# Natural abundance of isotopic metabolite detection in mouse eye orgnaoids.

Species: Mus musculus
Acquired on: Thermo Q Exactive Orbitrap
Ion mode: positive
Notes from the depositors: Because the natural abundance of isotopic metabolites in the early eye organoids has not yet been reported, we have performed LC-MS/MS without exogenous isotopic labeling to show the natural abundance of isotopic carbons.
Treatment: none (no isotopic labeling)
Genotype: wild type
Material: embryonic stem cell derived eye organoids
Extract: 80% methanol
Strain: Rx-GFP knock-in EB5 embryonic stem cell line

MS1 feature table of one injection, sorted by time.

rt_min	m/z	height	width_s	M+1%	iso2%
2.32	165.0578	8.3e4	37	-	-
2.32	111.0916	6.9e4	52	-	-
2.32	184.0300	6.9e4	27	-	-
2.32	169.1333	6.4e4	54	-	-
2.32	111.0552	5.7e4	49	-	-
2.32	97.0395	5.4e4	42	-	-
2.32	286.2372	5.4e4	41	-	-
2.32	124.0755	5.3e4	44	-	-
2.32	158.0996	5.1e4	46	-	-
2.32	123.0594	4.8e4	19	-	-
2.32	231.1528	4.5e4	19	-	-
2.32	270.2267	4.3e4	42	-	-
2.32	73.0841	4.2e4	41	-	-
2.32	179.0632	3.9e4	25	-	-
2.32	206.1309	3.6e4	32	-	-
2.32	153.1385	3.2e4	20	-	-
2.35	332.3304	3.4e5	7	-	-
2.35	158.1650	2.2e5	32	-	-
2.35	224.1853	1.2e5	62	-	-
2.35	165.0430	9.5e4	15	-	-
2.35	165.1016	7.3e4	51	-	-
2.35	176.0916	7.0e4	47	-	-
2.35	181.1332	6.5e4	52	-	-
2.35	116.0891	5.0e4	44	-	-
2.35	167.0813	4.7e4	42	-	-
2.35	112.0868	4.1e4	39	-	-
2.35	126.0661	3.6e4	29	-	-
2.35	117.1021	3.5e4	41	-	-
2.35	147.1620	3.3e4	22	-	-
2.35	173.1468	3.2e4	14	-	-
2.38	113.1073	2.2e5	95	-	-
2.38	79.0290	1.6e5	92	-	-
2.38	185.0588	1.5e5	37	-	-
2.38	76.0393	1.4e5	92	-	-
2.38	82.0481	1.1e5	57	-	-
2.38	165.0598	9.5e4	17	-	-
2.38	184.1806	8.9e4	37	-	-
2.38	165.0007	8.3e4	34	-	-
2.38	120.0655	7.0e4	51	-	-
2.38	181.1082	6.8e4	54	-	-
2.38	132.1290	5.3e4	54	-	-
2.38	166.0972	5.1e4	42	-	-
2.38	144.0654	5.1e4	36	-	-
2.38	158.0809	4.9e4	47	-	-
2.38	145.0967	4.9e4	47	-	-
2.38	124.0523	4.8e4	35	-	-
2.38	187.0863	4.7e4	44	-	-
2.38	98.0600	4.4e4	44	-	-
2.38	75.0553	3.7e4	42	-	-
2.38	139.0977	3.5e4	15	-	-
2.38	127.0776	3.2e4	14	-	-
2.38	180.1127	3.0e4	24	-	-
2.41	124.0239	6.3e5	36	13	15
2.41	225.0716	3.3e5	36	-	-
2.41	184.0565	1.0e5	37	-	-
2.41	132.0965	8.1e4	29	-	-
2.41	217.1640	7.7e4	56	-	-
2.41	114.0628	7.2e4	39	-	-
2.41	200.0227	5.4e4	25	-	-
2.41	227.0693	5.1e4	29	-	-
2.41	186.0428	3.7e4	29	-	-
2.41	248.2052	3.7e4	36	-	-
2.41	126.0912	2.9e4	17	-	-
2.41	180.1015	2.9e4	14	-	-
2.44	152.0704	3.1e4	27	-	-
2.47	307.0619	4.0e5	20	32	29
2.47	184.0452	2.7e5	34	-	-
2.47	348.0382	1.9e5	20	32	22
2.47	148.0877	1.1e5	57	-	-
2.47	389.0147	9.7e4	25	-	-
2.47	132.1070	9.2e4	49	-	-
2.47	404.9890	7.8e4	25	-	-
2.47	364.0125	7.4e4	27	-	-
2.47	142.0345	6.8e4	41	-	-
2.47	243.1488	4.7e4	34	-	-
2.47	170.0809	4.0e4	37	-	-
2.47	259.1286	3.2e4	14	-	-
2.47	154.1328	3.2e4	25	-	-
2.47	322.9859	3.2e4	10	-	-
2.49	215.2227	3.6e5	22	12	-
2.49	140.0016	1.8e5	36	-	-
2.49	124.0868	1.5e5	51	-	-
2.49	132.0841	9.8e4	56	-	-
2.49	288.2528	7.6e4	46	-	-
2.49	114.0703	7.4e4	49	-	-
2.49	179.1016	7.3e4	49	-	-
2.49	175.1438	6.8e4	46	-	-
2.49	123.0597	5.2e4	22	-	-
2.49	323.0393	4.9e4	19	-	-
2.49	266.0358	4.8e4	24	-	-
2.49	181.0968	4.6e4	44	-	-
2.49	291.6394	4.6e4	17	-	-
2.49	166.0481	4.4e4	27	-	-
2.49	134.1060	3.9e4	41	-	-
2.49	118.0906	3.9e4	32	-	-
2.49	116.0748	3.6e4	29	-	-
2.49	131.1082	3.6e4	36	-	-
2.49	132.1085	3.4e4	19	-	-
2.49	105.0924	3.4e4	25	-	-
2.52	93.0650	7.2e5	95	-	-
